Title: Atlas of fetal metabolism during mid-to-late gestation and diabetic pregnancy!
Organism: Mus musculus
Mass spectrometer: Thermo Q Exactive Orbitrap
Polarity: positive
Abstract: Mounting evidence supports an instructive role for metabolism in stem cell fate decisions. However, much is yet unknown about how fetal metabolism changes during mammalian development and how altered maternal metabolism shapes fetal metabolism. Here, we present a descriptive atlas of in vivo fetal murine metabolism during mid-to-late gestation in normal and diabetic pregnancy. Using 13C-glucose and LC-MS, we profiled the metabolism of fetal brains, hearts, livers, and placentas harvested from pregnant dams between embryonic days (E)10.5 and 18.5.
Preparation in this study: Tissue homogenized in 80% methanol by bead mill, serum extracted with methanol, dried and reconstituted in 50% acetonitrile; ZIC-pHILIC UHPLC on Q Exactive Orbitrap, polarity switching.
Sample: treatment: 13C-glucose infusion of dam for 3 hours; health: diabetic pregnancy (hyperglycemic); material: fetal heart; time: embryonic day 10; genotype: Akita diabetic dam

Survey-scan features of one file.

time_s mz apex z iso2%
78 590.3590 1.6e6 - -
81 359.7328 8.7e5 - -
81 509.2780 5.2e5 - -
81 518.3378 5.1e5 - -
84 504.3223 1.6e8 1 5
84 487.2951 4.7e6 1 -
84 389.2526 4.4e6 3 -
84 263.6836 2.7e6 2 -
84 672.3403 2.5e6 1 -
84 334.4777 2.2e6 2 -
84 362.9856 2.1e6 2 -
84 290.1883 2.0e6 3 -
84 384.5808 1.9e6 3 -
84 334.7285 1.9e6 - -
84 292.1912 1.7e6 - -
84 363.2365 1.6e6 - -
84 973.5841 1.5e6 1 22
84 292.4421 1.5e6 - -
84 263.9344 1.4e6 - -
84 990.6108 1.2e6 1 -
84 491.7947 1.1e6 2 -
84 328.1989 9.2e5 - -
84 422.5909 8.6e5 3 -
84 576.3679 7.0e5 2 -
84 324.4194 5.7e5 - -
84 434.0310 5.7e5 - -
84 478.9732 5.3e5 - -
84 403.9158 5.3e5 - -
84 324.6200 5.1e5 - -
84 430.2762 4.6e5 - -
84 433.7816 4.6e5 2 -
84 379.2084 4.4e5 - -
87 654.3298 4.6e7 1 7
87 638.3350 3.2e7 1 7
87 351.2421 5.0e6 3 -
87 256.8497 4.5e6 3 -
87 441.7865 4.3e6 2 -
87 621.3077 3.7e6 1 -
87 637.3019 3.2e6 1 -
87 434.7787 2.9e6 2 -
87 72.7027 2.7e6 - -
87 294.8602 2.6e6 3 -
87 445.6348 2.3e6 3 -
87 801.5499 2.1e6 1 -
87 628.1929 2.0e6 1 37
87 70.9256 1.9e6 - -
87 583.3752 1.9e6 2 -
87 702.2111 1.8e6 1 42
87 483.6452 1.7e6 3 -
87 350.2057 1.5e6 2 -
87 72.8142 9.2e5 - -
87 405.5231 8.2e5 - -
87 776.2300 8.0e5 1 82
87 405.2720 7.1e5 2 -
87 554.1742 6.4e5 - -
87 540.4251 6.3e5 - -
87 463.7814 6.3e5 2 -
87 322.1927 6.2e5 - -
87 71.0370 6.1e5 - -
87 427.2638 6.0e5 - -
87 604.4702 5.9e5 - -
87 484.7870 4.2e5 - -
87 356.5736 3.8e5 - -
90 502.3148 4.7e7 1 -
90 384.7708 8.9e6 2 -
90 485.2881 7.2e6 1 -
90 768.5659 5.1e6 1 12
90 902.5781 3.8e6 1 16
90 300.1977 3.8e6 2 -
90 918.5733 3.1e6 1 -
90 526.3595 2.5e6 2 -
90 293.1898 2.4e6 2 -
90 464.1947 1.9e6 1 -
90 527.3354 1.4e6 1 -
90 544.3615 1.2e6 1 -
90 484.2529 1.2e6 - -
90 419.3142 1.1e6 1 -
90 383.7631 9.6e5 2 -
90 467.2780 9.5e5 - -
90 430.2422 7.9e5 - -
90 391.2830 7.7e5 - -
90 336.5668 6.9e5 3 -
90 782.5681 6.3e5 - -
90 667.9479 6.1e5 2 -
90 525.3523 5.9e5 - -
90 420.3458 5.7e5 - -
90 540.0267 5.4e5 3 -
90 419.7735 5.3e5 - -
90 724.9646 5.2e5 2 -
90 399.2497 5.2e5 - -
90 806.5673 4.3e5 - -
92 452.3203 2.1e7 1 4
92 766.5509 7.5e6 1 -
92 466.1740 6.5e6 1 -
92 380.3358 5.4e6 1 -
92 916.5589 4.0e6 1 -
92 900.5637 3.8e6 1 -
92 299.2571 2.9e6 1 -
92 280.3115 2.3e6 - -
92 450.3776 1.7e6 1 -
92 288.2525 1.6e6 - -
92 379.2468 1.6e6 - -
92 355.2829 1.5e6 - -
92 438.3775 1.3e6 1 -
92 305.2675 1.3e6 - -
92 599.3883 1.1e6 1 -
92 585.3727 1.1e6 1 -
92 280.3261 9.4e5 - -
92 468.1905 9.3e5 - -
92 282.3288 8.1e5 - -
92 337.1997 7.1e5 - -
92 363.3090 7.0e5 - -
92 488.3565 6.4e5 - -
92 210.1846 6.3e5 - -
92 484.3830 6.2e5 - -
92 308.2935 6.2e5 - -
92 542.4247 5.9e5 - -
92 284.2936 5.9e5 - -
92 474.2318 5.4e5 - -
92 352.3047 5.4e5 - -
92 279.1582 5.2e5 - -
92 451.1630 5.0e5 - -
92 282.1540 4.4e5 - -
92 336.3250 4.4e5 - -
92 532.3826 4.3e5 - -
92 758.5658 4.3e5 - -
92 400.3045 4.3e5 - -
92 482.4036 3.9e5 - -
92 730.4177 3.6e5 - -
95 282.2781 1.4e8 1 2
95 561.5337 6.5e7 1 -
95 559.5180 4.1e7 1 -
95 563.5496 2.9e7 1 7
95 390.3201 7.1e6 1 28
95 299.3045 7.1e6 1 -
95 535.5181 5.1e6 1 -
95 537.5340 4.8e6 1 -
95 387.1917 4.6e6 1 20
95 271.2261 2.3e6 - -
95 373.2937 2.2e6 1 -
95 416.2267 1.8e6 1 -
95 322.2941 1.7e6 1 -
95 362.2888 1.5e6 - -
95 422.3463 1.5e6 1 -
95 392.3358 1.5e6 - -
95 297.2419 1.4e6 - -
95 500.3778 9.9e5 - -
95 336.3098 9.2e5 - -
95 313.2364 9.0e5 - -
95 286.2370 9.0e5 - -
95 265.2520 8.3e5 - -
95 280.2284 7.9e5 - -
95 764.5400 7.6e5 1 -
95 558.4196 7.5e5 - -
95 302.2318 7.0e5 - -
95 184.1691 7.0e5 - -
95 280.2877 6.9e5 - -
95 310.3093 6.8e5 - -
95 398.3102 6.5e5 - -
95 366.3203 6.4e5 - -
95 404.2987 6.2e5 - -
95 556.4043 6.1e5 - -
95 313.1426 5.9e5 - -
95 295.2259 5.9e5 - -
95 83.0849 5.5e5 - -
95 224.2002 5.4e5 - -
95 317.2311 5.2e5 - -
95 728.4029 5.2e5 - -
95 133.1008 5.0e5 - -
95 253.2154 4.8e5 - -
95 394.3514 4.6e5 - -
95 424.3618 4.6e5 - -
95 447.1680 4.3e5 - -
95 616.4602 4.2e5 - -
95 589.5647 4.0e5 - -
95 386.2078 3.9e5 - -
95 576.4091 3.9e5 - -
95 352.3199 3.8e5 - -
95 456.3515 3.8e5 - -
95 165.1633 3.6e5 - -
98 280.2625 4.3e8 1 2
98 297.2890 4.4e7 1 2
98 296.2574 2.4e7 1 -
98 298.2730 2.2e7 1 2
98 263.2362 1.4e7 1 -
98 404.2174 5.2e6 1 72
98 375.3093 2.0e6 1 -
98 485.3571 2.0e6 1 -
98 357.2986 1.7e6 1 -
98 362.7576 1.6e6 2 -
98 382.2786 1.4e6 - -
98 295.2735 1.4e6 - -
98 269.2100 1.2e6 - -
98 304.1746 1.1e6 - -
98 784.5577 1.1e6 1 -
98 198.1847 9.4e5 - -
98 286.2731 9.1e5 - -
98 285.2047 8.2e5 - -
98 418.1847 7.9e5 - -
98 70.0649 7.9e5 - -
98 426.3413 7.1e5 - -
98 498.3623 7.0e5 - -
98 254.2469 6.7e5 - -
98 308.2783 6.6e5 - -
98 368.2993 6.5e5 - -
98 261.2206 6.5e5 - -
98 282.2911 6.1e5 - -
98 279.2314 5.5e5 - -
98 577.5283 5.3e5 - -
98 319.2734 5.0e5 - -
98 385.1635 4.8e5 - -
98 267.1944 4.8e5 - -
98 890.4966 4.3e5 - -
98 348.2006 4.1e5 - -
98 315.2994 4.0e5 - -
98 426.3047 3.7e5 - -
98 514.3935 3.7e5 - -
100 404.2055 9.5e7 1 4
100 316.3199 3.8e7 1 2
100 387.1790 2.8e7 1 3
100 278.2472 2.7e7 1 11
100 420.2003 1.1e7 1 4
100 294.2418 9.2e6 1 -
100 256.2627 8.6e6 1 -
100 243.1823 8.1e6 2 -
100 316.2836 8.0e6 1 -
100 283.1167 7.7e6 1 -
100 403.1740 6.0e6 1 -
100 314.2678 5.1e6 1 -
100 228.2316 4.8e6 1 -
100 296.1847 3.8e6 1 -
100 310.2366 3.1e6 1 -
100 312.2522 2.7e6 1 -
100 384.2943 2.6e6 1 -
100 270.2421 2.4e6 1 -
100 245.2256 2.3e6 1 -
100 507.4870 2.2e6 1 -
100 324.2368 2.2e6 - -
100 267.1220 2.1e6 - -
100 509.5027 2.1e6 1 -
100 442.3362 1.7e6 1 36
100 292.2261 1.7e6 1 -
100 557.5025 1.6e6 1 -
100 119.0483 1.5e6 - -
100 272.1852 1.3e6 - -
100 481.4713 1.2e6 1 -
100 291.2419 1.1e6 - -
100 440.3208 9.3e5 - -
100 121.0639 8.3e5 - -
100 300.2888 7.9e5 - -
100 292.2839 7.4e5 - -
100 242.2107 6.5e5 - -
100 305.2578 6.4e5 - -
100 340.2684 6.3e5 - -
100 498.4417 6.3e5 - -
100 790.3773 6.2e5 - -
100 280.2371 5.9e5 - -
100 399.1425 5.9e5 - -
100 326.2317 5.9e5 - -
100 196.1691 5.6e5 - -
100 417.1531 5.6e5 - -
100 281.2148 5.3e5 - -
100 922.4831 5.0e5 - -
100 275.2575 4.8e5 - -
100 81.0694 4.6e5 - -
100 257.1739 4.5e5 - -
100 265.1060 4.2e5 - -
100 908.5901 4.2e5 - -
100 118.0650 4.1e5 - -
100 212.2003 4.0e5 - -
100 179.1790 3.8e5 - -
100 397.2571 3.8e5 - -
100 290.1954 3.6e5 - -
103 288.2886 1.7e8 1 2
103 219.1866 3.0e7 1 -
103 419.1686 2.0e7 1 4
103 436.1952 1.1e7 1 5
103 401.1582 6.5e6 1 -
103 326.2526 3.2e6 1 44
103 200.2004 3.2e6 1 -
103 309.2259 2.5e6 - -
103 280.3882 1.8e6 - -
103 276.2315 1.5e6 1 -
103 207.1586 1.4e6 - -
103 266.1956 1.4e6 - -
103 249.1687 1.3e6 - -
103 479.4555 1.1e6 1 -
103 224.1851 9.9e5 - -
103 280.2329 9.4e5 - -
103 255.1586 7.7e5 - -
103 332.3148 7.6e5 - -
103 171.1011 7.4e5 - -
103 105.0701 6.9e5 - -
103 774.5778 6.3e5 - -
103 239.1634 5.0e5 - -
103 522.3543 4.6e5 - -
103 241.1795 4.4e5 - -
103 544.3383 4.3e5 - -
103 289.2001 4.2e5 - -
103 175.0960 4.1e5 - -
103 318.1902 4.0e5 - -
103 272.2578 3.9e5 - -
103 364.3409 3.8e5 - -
106 163.1324 1.2e7 1 -
106 251.1846 6.2e6 1 4
106 180.1589 3.4e6 - -
106 258.2784 2.2e6 1 -
106 360.2005 2.0e6 - -
106 242.1744 1.7e6 - -
106 469.1737 1.5e6 - -
106 330.2628 1.2e6 - -
106 200.1640 1.1e6 - -
106 279.0925 1.1e6 - -
106 198.1484 1.1e6 - -
106 496.3381 1.1e6 - -
106 238.1197 1.0e6 - -
106 520.3382 9.7e5 - -
106 268.2110 9.5e5 - -
106 214.1795 8.8e5 - -
106 308.2206 8.4e5 - -
106 296.1305 8.1e5 - -
106 304.2834 8.0e5 - -
106 172.1691 6.2e5 - -
106 494.3571 6.1e5 - -
106 267.1586 5.4e5 - -
106 302.2678 5.3e5 - -
106 307.2371 4.7e5 - -
106 233.1660 4.3e5 - -
106 153.0906 4.1e5 - -
106 486.2000 4.1e5 - -
106 288.3102 3.6e5 - -
109 171.1487 6.0e6 1 -
109 186.1484 3.7e6 - -
109 288.2719 1.3e6 - -
109 450.1745 1.2e6 1 -
109 244.1904 1.1e6 - -
109 288.2752 1.0e6 - -
109 215.1271 8.8e5 - -
109 228.1953 8.7e5 - -
109 115.0753 8.5e5 - -
109 262.1643 8.2e5 - -
109 325.2479 7.8e5 - -
109 433.1483 7.4e5 - -
109 191.1273 6.9e5 - -
109 123.0803 6.5e5 - -
109 432.2789 6.4e5 - -
109 169.1219 6.3e5 - -
109 371.3253 6.1e5 - -
109 271.1771 6.1e5 - -
109 199.1323 6.0e5 - -
109 435.1637 5.8e5 - -
109 229.1429 5.7e5 - -
109 181.1219 5.6e5 - -
109 225.1116 5.3e5 - -
109 169.0854 5.0e5 - -
109 239.1271 4.7e5 - -
109 211.1323 4.7e5 - -
109 231.1584 4.7e5 - -
109 266.1594 4.6e5 - -
109 278.1594 4.5e5 - -
109 213.1478 4.5e5 - -
109 288.1578 4.5e5 - -
109 288.2672 4.3e5 - -
109 197.1167 3.9e5 - -
109 248.1637 3.6e5 - -
111 172.1328 1.9e7 1 -
111 241.1903 1.4e7 1 -
111 230.2472 5.5e6 1 -
111 193.1430 4.1e6 1 11
111 210.1693 2.1e6 - -
111 343.2942 2.1e6 - -
111 212.1640 2.0e6 - -
111 155.1062 1.7e6 - -
111 301.2837 1.6e6 - -
111 344.2266 1.6e6 - -
111 109.1013 1.4e6 - -
111 434.1794 1.3e6 - -
111 221.1642 1.0e6 - -
111 388.2527 8.8e5 - -
111 224.1638 7.8e5 - -
111 182.1536 7.7e5 - -
111 210.1484 6.5e5 - -
111 141.0906 6.3e5 - -
111 484.1847 5.5e5 - -
111 278.1850 4.8e5 - -
111 232.1537 4.3e5 - -
111 185.1168 4.2e5 - -
111 290.1880 3.6e5 - -
114 302.1950 1.6e7 1 -
114 135.1013 1.2e7 - -
114 229.1904 5.7e6 1 -
114 190.1433 3.5e6 - -
114 158.1172 3.0e6 - -
114 152.1277 2.3e6 - -
114 170.1535 1.8e6 - -
114 188.1641 1.1e6 - -
114 460.2162 1.0e6 - -
114 274.1642 5.9e5 - -
114 228.1589 5.7e5 - -
114 186.1119 4.9e5 - -
